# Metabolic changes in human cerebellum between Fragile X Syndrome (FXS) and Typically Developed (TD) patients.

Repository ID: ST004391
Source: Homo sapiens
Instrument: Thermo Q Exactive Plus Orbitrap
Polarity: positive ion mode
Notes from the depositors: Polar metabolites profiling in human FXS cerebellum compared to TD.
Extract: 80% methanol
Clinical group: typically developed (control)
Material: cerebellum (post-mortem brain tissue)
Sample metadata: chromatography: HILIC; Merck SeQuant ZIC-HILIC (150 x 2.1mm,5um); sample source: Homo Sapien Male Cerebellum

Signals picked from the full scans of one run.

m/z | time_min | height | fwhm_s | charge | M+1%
610.576 | 2.49 | 2.0e4 | 29 | - | -
212.091 | 2.52 | 1.9e5 | 70 | - | -
126.091 | 2.52 | 1.3e5 | 10 | - | -
267.174 | 2.52 | 1.1e5 | 22 | - | -
212.087 | 2.52 | 8.6e4 | 61 | - | -
286.201 | 2.52 | 5.1e4 | 10 | - | -
229.155 | 2.52 | 5.1e4 | 12 | - | -
140.107 | 2.52 | 3.7e4 | 98 | - | -
576.572 | 2.52 | 3.7e4 | 7 | - | -
121.029 | 2.52 | 3.6e4 | 9 | - | -
240.181 | 2.52 | 3.1e4 | 7 | - | -
156.077 | 2.52 | 3.0e4 | 44 | - | -
223.119 | 2.52 | 2.9e4 | 38 | - | -
202.144 | 2.52 | 2.7e4 | 18 | - | -
296.214 | 2.52 | 2.5e4 | 10 | - | -
358.207 | 2.54 | 1.7e5 | 10 | - | -
212.085 | 2.54 | 9.1e4 | 180 | - | -
124.087 | 2.54 | 5.6e4 | 16 | - | -
334.172 | 2.54 | 4.7e4 | 22 | - | -
217.154 | 2.54 | 4.2e4 | 22 | - | -
225.135 | 2.54 | 3.3e4 | 7 | - | -
122.077 | 2.54 | 3.2e4 | 132 | - | -
106.053 | 2.54 | 3.1e4 | 162 | - | -
328.296 | 2.54 | 2.8e4 | 19 | - | -
423.183 | 2.54 | 2.3e4 | 26 | - | -
157.984 | 2.54 | 1.9e4 | 35 | - | -
98.060 | 2.54 | 1.9e4 | 20 | - | -
134.063 | 2.57 | 3.6e4 | 41 | - | -
172.146 | 2.57 | 3.2e4 | 85 | - | -
195.088 | 2.57 | 2.7e4 | 10 | - | -
131.997 | 2.57 | 2.7e4 | 18 | - | -
209.154 | 2.57 | 2.5e4 | 19 | - | -
184.133 | 2.57 | 2.3e4 | 13 | - | -
112.018 | 2.59 | 4.8e4 | 13 | - | -
113.103 | 2.59 | 3.7e4 | 170 | - | -
105.074 | 2.59 | 2.6e4 | 57 | - | -
278.248 | 2.59 | 2.5e4 | 10 | - | -
150.007 | 2.59 | 2.3e4 | 16 | - | -
141.983 | 2.59 | 2.1e4 | 22 | - | -
88.073 | 2.62 | 3.7e4 | 29 | - | -
212.109 | 2.62 | 2.6e4 | 18 | - | -
157.994 | 2.62 | 2.5e4 | 31 | - | -
141.102 | 2.62 | 2.4e4 | 48 | - | -
128.082 | 2.62 | 1.7e4 | 12 | - | -
258.170 | 2.64 | 2.3e4 | 15 | - | -
162.058 | 2.66 | 1.9e5 | 26 | - | -
212.105 | 2.66 | 7.0e4 | 54 | - | -
187.108 | 2.66 | 3.6e4 | 70 | - | -
142.098 | 2.66 | 3.6e4 | 156 | - | -
122.086 | 2.66 | 2.7e4 | 42 | - | -
231.134 | 2.66 | 2.7e4 | 133 | - | -
84.064 | 2.66 | 2.0e4 | 13 | - | -
193.095 | 2.66 | 1.9e4 | 22 | - | -
194.154 | 2.66 | 1.9e4 | 19 | - | -
300.195 | 2.69 | 4.1e4 | 32 | - | -
200.128 | 2.69 | 2.6e4 | 86 | - | -
96.064 | 2.69 | 2.4e4 | 59 | - | -
316.175 | 2.69 | 2.3e4 | 40 | - | -
150.027 | 2.69 | 2.2e4 | 9 | - | -
176.143 | 2.69 | 2.0e4 | 18 | - | -
152.071 | 2.71 | 1.0e5 | 13 | - | -
160.901 | 2.71 | 2.9e4 | 130 | - | -
211.200 | 2.71 | 2.6e4 | 16 | - | -
350.326 | 2.71 | 1.5e4 | 12 | - | -
168.123 | 2.74 | 3.0e4 | 25 | - | -
120.066 | 2.74 | 2.5e4 | 22 | - | -
140.082 | 2.74 | 2.1e4 | 25 | - | -
169.097 | 2.76 | 3.0e4 | 72 | - | -
107.967 | 2.76 | 2.5e4 | 9 | - | -
669.622 | 2.76 | 2.3e4 | 25 | - | -
400.306 | 2.76 | 2.0e4 | 13 | - | -
260.186 | 2.79 | 1.0e5 | 31 | - | -
536.165 | 2.79 | 2.7e4 | 116 | - | -
139.087 | 2.79 | 2.7e4 | 16 | - | -
308.279 | 2.79 | 2.1e4 | 18 | - | -
314.181 | 2.81 | 6.3e4 | 41 | - | -
124.087 | 2.81 | 5.0e4 | 16 | - | -
156.102 | 2.81 | 3.5e4 | 64 | - | -
110.060 | 2.81 | 3.4e4 | 152 | - | -
370.233 | 2.81 | 2.8e4 | 32 | - | -
155.047 | 2.81 | 2.4e4 | 16 | - | -
200.013 | 2.81 | 2.1e4 | 28 | - | -
173.156 | 2.81 | 1.5e4 | 12 | - | -
215.154 | 2.84 | 1.0e5 | 13 | - | -
171.185 | 2.84 | 9.4e4 | 37 | - | -
134.081 | 2.84 | 3.9e4 | 32 | - | -
522.597 | 2.84 | 1.8e4 | 9 | - | -
822.752 | 2.84 | 1.8e4 | 16 | - | -
73.077 | 2.86 | 3.0e4 | 102 | - | -
234.185 | 2.86 | 2.5e4 | 44 | - | -
137.025 | 2.86 | 2.5e4 | 38 | - | -
121.040 | 2.86 | 2.3e4 | 32 | - | -
622.442 | 2.86 | 1.8e4 | 15 | - | -
235.913 | 2.88 | 8.6e4 | 13 | - | -
233.915 | 2.88 | 7.3e4 | 16 | - | -
286.212 | 2.88 | 2.7e4 | 13 | - | -
290.269 | 2.88 | 2.6e4 | 38 | - | -
119.126 | 2.88 | 2.5e4 | 16 | - | -
853.802 | 2.88 | 2.4e4 | 22 | - | -
286.144 | 2.91 | 3.1e4 | 16 | - | -
124.076 | 2.91 | 2.7e4 | 13 | - | -
909.865 | 2.91 | 2.5e4 | 44 | - | -
150.128 | 2.91 | 1.8e4 | 22 | - | -
156.042 | 2.93 | 1.1e5 | 18 | - | -
206.025 | 2.93 | 5.1e4 | 19 | - | -
183.113 | 2.93 | 4.8e4 | 19 | - | -
184.133 | 2.93 | 2.0e4 | 6 | - | -
850.783 | 2.93 | 1.8e4 | 12 | - | -
154.123 | 2.93 | 1.8e4 | 10 | - | -
310.176 | 2.96 | 1.5e5 | 35 | - | -
118.069 | 2.96 | 5.1e4 | 23 | - | -
129.066 | 2.96 | 3.0e4 | 64 | - | -
216.123 | 2.96 | 2.9e4 | 79 | - | -
144.102 | 2.96 | 2.6e4 | 32 | - | -
359.024 | 2.98 | 2.7e4 | 7 | - | -
262.088 | 2.98 | 2.5e4 | 12 | - | -
355.011 | 2.98 | 2.2e4 | 6 | - | -
88.073 | 3.01 | 4.1e4 | 75 | - | -
332.331 | 3.01 | 2.5e4 | 35 | - | -
201.160 | 3.01 | 2.3e4 | 20 | - | -
144.066 | 3.03 | 1.1e5 | 15 | - | -
296.044 | 3.03 | 4.4e4 | 12 | - | -
464.031 | 3.03 | 3.2e4 | 7 | - | -
143.082 | 3.06 | 1.1e5 | 13 | - | -
124.087 | 3.06 | 5.2e4 | 9 | - | -
221.017 | 3.06 | 3.4e4 | 7 | - | -
126.103 | 3.06 | 2.5e4 | 72 | - | -
377.229 | 3.06 | 2.5e4 | 18 | - | -
258.170 | 3.06 | 2.2e4 | 9 | - | -
936.892 | 3.06 | 2.1e4 | 38 | - | -
84.064 | 3.06 | 1.9e4 | 7 | - | -
127.073 | 3.06 | 1.8e4 | 16 | - | -
133.032 | 3.06 | 1.8e4 | 12 | - | -
204.069 | 3.08 | 9.4e4 | 26 | - | -
174.058 | 3.08 | 4.3e4 | 28 | - | -
209.154 | 3.08 | 2.6e4 | 12 | - | -
225.123 | 3.08 | 2.2e4 | 7 | - | -
394.352 | 3.08 | 1.8e4 | 13 | - | -
334.172 | 3.10 | 3.0e4 | 35 | - | -
311.179 | 3.10 | 2.7e4 | 31 | - | -
322.176 | 3.10 | 2.4e4 | 13 | - | -
104.053 | 3.10 | 2.3e4 | 23 | - | -
211.200 | 3.13 | 2.7e4 | 37 | - | -
190.050 | 3.15 | 1.1e5 | 22 | - | -
212.081 | 3.15 | 3.1e4 | 61 | - | -
252.048 | 3.15 | 2.9e4 | 69 | - | -
206.083 | 3.15 | 2.9e4 | 94 | - | -
522.597 | 3.15 | 2.7e4 | 69 | - | -
146.063 | 3.15 | 2.7e4 | 19 | - | -
130.106 | 3.15 | 2.6e4 | 44 | - | -
278.248 | 3.15 | 2.2e4 | 6 | - | -
242.175 | 3.15 | 2.2e4 | 32 | - | -
294.227 | 3.15 | 2.2e4 | 20 | - | -
304.212 | 3.15 | 2.1e4 | 12 | - | -
422.384 | 3.15 | 2.1e4 | 12 | - | -
79.022 | 3.18 | 1.9e5 | 15 | - | -
170.118 | 3.18 | 5.0e4 | 35 | - | -
164.082 | 3.18 | 4.5e4 | 9 | - | -
824.768 | 3.18 | 3.6e4 | 98 | - | -
380.337 | 3.18 | 3.4e4 | 101 | - | -
134.081 | 3.18 | 3.3e4 | 6 | - | -
164.136 | 3.18 | 2.1e4 | 59 | - | -
124.053 | 3.20 | 1.5e5 | 10 | - | -
80.050 | 3.20 | 1.0e5 | 16 | - | -
124.087 | 3.20 | 5.1e4 | 20 | - | -
119.061 | 3.20 | 4.9e4 | 10 | - | -
277.118 | 3.20 | 3.5e4 | 23 | - | -
218.175 | 3.20 | 2.6e4 | 10 | - | -
98.060 | 3.20 | 2.6e4 | 20 | - | -
164.067 | 3.20 | 2.3e4 | 63 | - | -
153.091 | 3.20 | 2.0e4 | 31 | - | -
253.128 | 3.23 | 5.4e4 | 35 | - | -
153.139 | 3.23 | 3.1e4 | 53 | - | -
150.091 | 3.23 | 3.0e4 | 64 | - | -
154.098 | 3.23 | 2.9e4 | 25 | - | -
82.066 | 3.23 | 2.8e4 | 12 | - | -
155.047 | 3.23 | 2.7e4 | 7 | - | -
157.984 | 3.23 | 2.7e4 | 12 | - | -
145.170 | 3.23 | 2.4e4 | 7 | - | -
114.055 | 3.23 | 2.0e4 | 29 | - | -
136.039 | 3.25 | 6.8e4 | 13 | - | -
270.155 | 3.25 | 3.5e4 | 35 | - | -
112.018 | 3.25 | 3.5e4 | 20 | - | -
235.119 | 3.25 | 3.2e4 | 15 | - | -
84.045 | 3.25 | 3.2e4 | 51 | - | -
697.652 | 3.25 | 2.4e4 | 48 | - | -
172.097 | 3.27 | 2.0e5 | 29 | - | -
154.050 | 3.27 | 6.9e4 | 10 | - | -
130.050 | 3.27 | 4.7e4 | 37 | - | -
177.066 | 3.27 | 3.8e4 | 13 | - | -
512.415 | 3.27 | 3.7e4 | 48 | - | -
195.088 | 3.27 | 1.9e4 | 12 | - | -
464.373 | 3.27 | 1.9e4 | 6 | - | -
127.073 | 3.27 | 1.6e4 | 12 | - | -
167.093 | 3.30 | 3.5e4 | 15 | - | -
151.087 | 3.30 | 2.8e4 | 41 | - | -
610.576 | 3.30 | 2.6e4 | 7 | - | -
423.183 | 3.30 | 1.9e4 | 13 | - | -
137.025 | 3.32 | 2.9e4 | 64 | - | -
300.194 | 3.32 | 2.4e4 | 18 | - | -
796.737 | 3.32 | 1.7e4 | 10 | - | -
102.038 | 3.35 | 3.9e4 | 13 | - | -
131.016 | 3.35 | 3.5e4 | 19 | - | -
152.107 | 3.35 | 2.3e4 | 18 | - | -
107.967 | 3.35 | 2.3e4 | 7 | - | -
192.138 | 3.35 | 2.0e4 | 12 | - | -
209.069 | 3.35 | 1.8e4 | 19 | - | -
212.106 | 3.37 | 6.2e4 | 29 | - | -
205.064 | 3.37 | 2.4e4 | 10 | - | -
171.157 | 3.37 | 2.3e4 | 20 | - | -
433.254 | 3.37 | 1.9e4 | 15 | - | -
250.093 | 3.40 | 1.4e5 | 13 | - | -
188.092 | 3.40 | 4.8e4 | 28 | - | -
85.011 | 3.40 | 4.6e4 | 15 | - | -
796.540 | 3.40 | 2.5e4 | 28 | - | -
322.143 | 3.40 | 2.4e4 | 6 | - | -
198.185 | 3.40 | 2.1e4 | 16 | - | -
134.081 | 3.42 | 3.6e4 | 22 | - | -
667.642 | 3.42 | 2.5e4 | 34 | - | -
666.468 | 3.42 | 2.4e4 | 63 | - | -
853.803 | 3.42 | 2.4e4 | 47 | - | -
150.007 | 3.42 | 2.3e4 | 29 | - | -
133.101 | 3.42 | 2.2e4 | 47 | - | -
266.013 | 3.42 | 2.1e4 | 38 | - | -
825.771 | 3.42 | 1.9e4 | 7 | - | -
203.139 | 3.45 | 1.4e5 | 40 | - | -
174.112 | 3.45 | 2.9e4 | 79 | - | -
753.518 | 3.45 | 2.6e4 | 60 | - | -
166.097 | 3.45 | 1.7e4 | 12 | - | -
223.108 | 3.47 | 5.8e4 | 28 | - | -
176.038 | 3.47 | 3.7e4 | 21 | - | -
117.139 | 3.47 | 3.2e4 | 133 | - | -
222.149 | 3.47 | 2.3e4 | 9 | - | -
278.248 | 3.47 | 2.3e4 | 13 | - | -
156.077 | 3.47 | 2.3e4 | 40 | - | -
193.122 | 3.47 | 2.0e4 | 40 | - | -
639.611 | 3.47 | 1.9e4 | 13 | - | -
125.082 | 3.49 | 3.1e4 | 113 | - | -
132.048 | 3.49 | 2.7e4 | 13 | - | -
168.123 | 3.49 | 2.7e4 | 18 | - | -
363.223 | 3.49 | 2.7e4 | 32 | - | -
126.991 | 3.49 | 2.6e4 | 22 | - | -
223.119 | 3.49 | 2.4e4 | 18 | - | -
130.106 | 3.49 | 2.0e4 | 10 | - | -
155.107 | 3.49 | 2.0e4 | 26 | - | -
82.066 | 3.49 | 2.0e4 | 13 | - | -
290.269 | 3.49 | 1.9e4 | 19 | - | -
262.074 | 3.52 | 2.7e4 | 41 | - | -
81.070 | 3.52 | 2.4e4 | 19 | - | -
247.173 | 3.54 | 6.9e4 | 26 | - | -
119.126 | 3.54 | 2.5e4 | 25 | - | -
556.441 | 3.54 | 2.3e4 | 72 | - | -
760.219 | 3.54 | 2.3e4 | 41 | - | -
304.300 | 3.54 | 2.3e4 | 16 | - | -
681.483 | 3.54 | 2.2e4 | 10 | - | -
372.347 | 3.54 | 2.0e4 | 19 | - | -
448.363 | 3.54 | 1.9e4 | 13 | - | -
796.737 | 3.54 | 1.9e4 | 12 | - | -
128.082 | 3.57 | 1.0e5 | 18 | - | -
126.066 | 3.57 | 2.3e4 | 26 | - | -
150.058 | 3.59 | 6.0e4 | 16 | - | -
158.173 | 3.59 | 4.9e4 | 26 | - | -
153.139 | 3.59 | 2.6e4 | 35 | - | -
210.029 | 3.59 | 1.6e4 | 10 | - | -
909.865 | 3.62 | 2.7e4 | 28 | - | -
400.378 | 3.62 | 2.3e4 | 22 | - | -
236.073 | 3.62 | 2.1e4 | 25 | - | -
209.165 | 3.62 | 2.1e4 | 13 | - | -
504.265 | 3.62 | 2.0e4 | 10 | - | -
124.087 | 3.64 | 4.1e4 | 12 | - | -
838.783 | 3.64 | 3.0e4 | 66 | - | -
127.073 | 3.64 | 2.4e4 | 13 | - | -
96.064 | 3.64 | 2.4e4 | 59 | - | -
211.169 | 3.64 | 2.2e4 | 38 | - | -
258.170 | 3.64 | 2.1e4 | 12 | - | -
112.100 | 3.64 | 2.0e4 | 10 | - | -
685.202 | 3.64 | 2.0e4 | 44 | - | -
394.352 | 3.64 | 1.8e4 | 12 | - | -
138.066 | 3.64 | 1.6e4 | 15 | - | -
263.139 | 3.67 | 3.4e4 | 32 | - | -
392.287 | 3.67 | 2.9e4 | 83 | - | -
278.248 | 3.67 | 2.1e4 | 16 | - | -
233.149 | 3.69 | 8.7e4 | 37 | - | -
382.041 | 3.69 | 3.0e4 | 12 | - | -
190.050 | 3.69 | 2.2e4 | 41 | - | -
202.144 | 3.69 | 2.1e4 | 7 | - | -
622.443 | 3.69 | 1.8e4 | 19 | - | -
134.081 | 3.71 | 4.4e4 | 25 | - | -
244.154 | 3.71 | 4.3e4 | 32 | - | -
145.986 | 3.71 | 2.8e4 | 13 | - | -
316.175 | 3.71 | 2.5e4 | 28 | - | -
141.983 | 3.71 | 2.5e4 | 29 | - | -
153.091 | 3.71 | 2.2e4 | 12 | - | -
256.263 | 3.71 | 2.1e4 | 20 | - | -
154.061 | 3.74 | 7.9e4 | 18 | - | -
121.040 | 3.74 | 7.8e4 | 15 | - | -
544.457 | 3.74 | 2.0e4 | 12 | - | -
850.784 | 3.74 | 2.0e4 | 21 | - | -
236.095 | 3.74 | 2.0e4 | 13 | - | -
131.997 | 3.74 | 1.9e4 | 16 | - | -
160.133 | 3.74 | 1.8e4 | 12 | - | -
173.156 | 3.74 | 1.7e4 | 19 | - | -
107.967 | 3.76 | 2.6e4 | 18 | - | -
300.195 | 3.76 | 2.2e4 | 12 | - | -
182.190 | 3.76 | 2.1e4 | 48 | - | -
141.091 | 3.76 | 2.0e4 | 7 | - | -
292.103 | 3.76 | 1.9e4 | 15 | - | -
130.106 | 3.76 | 1.9e4 | 12 | - | -
121.051 | 3.79 | 9.8e4 | 13 | - | -
286.103 | 3.79 | 6.6e4 | 18 | - | -
124.039 | 3.79 | 3.7e4 | 28 | - | -
156.158 | 3.81 | 3.5e4 | 91 | - | -
332.331 | 3.81 | 2.7e4 | 25 | - | -
84.064 | 3.81 | 2.3e4 | 63 | - | -
377.229 | 3.84 | 2.4e4 | 26 | - | -
230.175 | 3.84 | 2.4e4 | 57 | - | -
172.146 | 3.84 | 2.4e4 | 19 | - | -
881.834 | 3.84 | 2.2e4 | 29 | - | -
194.154 | 3.84 | 1.9e4 | 10 | - | -
388.254 | 3.84 | 1.8e4 | 12 | - | -
142.086 | 3.86 | 1.6e5 | 19 | - | -
124.087 | 3.86 | 6.0e4 | 12 | - | -
112.051 | 3.86 | 3.2e4 | 23 | - | -
242.175 | 3.86 | 2.1e4 | 31 | - | -
242.284 | 3.86 | 1.9e4 | 15 | - | -
192.138 | 3.86 | 1.9e4 | 19 | - | -
219.185 | 3.86 | 1.9e4 | 12 | - | -
532.409 | 3.86 | 1.7e4 | 10 | - | -
122.086 | 3.88 | 2.8e4 | 22 | - | -
253.118 | 3.88 | 2.4e4 | 25 | - | -
168.066 | 3.91 | 6.3e4 | 13 | - | -
150.055 | 3.91 | 4.3e4 | 16 | - | -
144.102 | 3.91 | 2.7e4 | 31 | - | -
223.169 | 3.91 | 2.1e4 | 15 | - | -
164.136 | 3.91 | 2.1e4 | 28 | - | -
364.342 | 3.91 | 2.0e4 | 20 | - | -
100.051 | 3.91 | 1.8e4 | 10 | - | -
288.013 | 3.91 | 1.7e4 | 10 | - | -
240.102 | 3.93 | 4.3e4 | 15 | - | -
377.145 | 3.93 | 3.4e4 | 22 | - | -
297.242 | 3.93 | 2.4e4 | 70 | - | -
212.128 | 3.93 | 2.1e4 | 15 | - | -
283.104 | 3.96 | 1.0e5 | 20 | - | -
126.991 | 3.96 | 3.2e4 | 26 | - | -
328.295 | 3.96 | 2.3e4 | 29 | - | -
142.142 | 3.96 | 2.2e4 | 16 | - | -
760.219 | 3.96 | 2.2e4 | 32 | - | -
198.113 | 3.96 | 2.0e4 | 28 | - | -
255.195 | 3.96 | 1.8e4 | 9 | - | -
151.061 | 3.98 | 2.2e5 | 18 | - | -
230.158 | 3.98 | 5.4e4 | 34 | - | -
88.080 | 3.98 | 2.9e4 | 7 | - | -
122.072 | 3.98 | 2.9e4 | 19 | - | -
122.097 | 3.98 | 2.8e4 | 40 | - | -
182.009 | 3.98 | 2.8e4 | 91 | - | -
97.040 | 3.98 | 2.5e4 | 35 | - | -
126.103 | 3.98 | 2.3e4 | 12 | - | -
300.202 | 3.98 | 2.1e4 | 16 | - | -
158.992 | 3.98 | 2.1e4 | 25 | - | -
127.073 | 3.98 | 2.1e4 | 9 | - | -
209.154 | 3.98 | 2.0e4 | 12 | - | -
120.089 | 3.98 | 1.7e4 | 18 | - | -
124.087 | 4.01 | 6.3e4 | 37 | - | -
209.102 | 4.01 | 4.1e4 | 26 | - | -
155.047 | 4.01 | 2.5e4 | 22 | - | -
198.124 | 4.01 | 1.9e4 | 18 | - | -
118.069 | 4.01 | 1.9e4 | 6 | - | -
182.118 | 4.01 | 1.8e4 | 9 | - | -
180.088 | 4.03 | 5.8e4 | 20 | - | -
252.048 | 4.03 | 3.5e4 | 42 | - | -
796.540 | 4.03 | 2.9e4 | 50 | - | -
334.172 | 4.03 | 2.6e4 | 18 | - | -
209.069 | 4.03 | 2.5e4 | 40 | - | -
304.129 | 4.03 | 2.5e4 | 9 | - | -
417.314 | 4.03 | 2.4e4 | 9 | - | -
304.300 | 4.03 | 2.3e4 | 13 | - | -
150.113 | 4.06 | 1.2e5 | 23 | - | -
247.144 | 4.06 | 3.0e4 | 19 | - | -
154.123 | 4.06 | 2.9e4 | 32 | - | -
286.212 | 4.06 | 2.8e4 | 82 | - | -
165.102 | 4.06 | 2.7e4 | 16 | - | -
166.123 | 4.08 | 2.3e4 | 22 | - | -
223.119 | 4.08 | 2.1e4 | 13 | - | -
242.113 | 4.10 | 3.4e4 | 20 | - | -
140.107 | 4.10 | 2.7e4 | 26 | - | -
326.207 | 4.10 | 2.4e4 | 23 | - | -
155.082 | 4.10 | 2.2e4 | 10 | - | -
98.060 | 4.10 | 1.8e4 | 9 | - | -
307.997 | 4.10 | 1.6e4 | 15 | - | -
520.313 | 4.13 | 5.7e4 | 48 | - | -
460.238 | 4.13 | 4.6e4 | 20 | - | -
134.081 | 4.13 | 3.6e4 | 22 | - | -
227.103 | 4.13 | 3.3e4 | 20 | - | -
166.086 | 4.13 | 3.0e4 | 26 | - | -
131.997 | 4.13 | 2.3e4 | 38 | - | -
168.102 | 4.13 | 2.1e4 | 41 | - | -
600.467 | 4.13 | 2.1e4 | 23 | - | -
229.235 | 4.13 | 2.0e4 | 23 | - | -
400.378 | 4.13 | 1.9e4 | 13 | - | -
138.017 | 4.13 | 1.7e4 | 10 | - | -
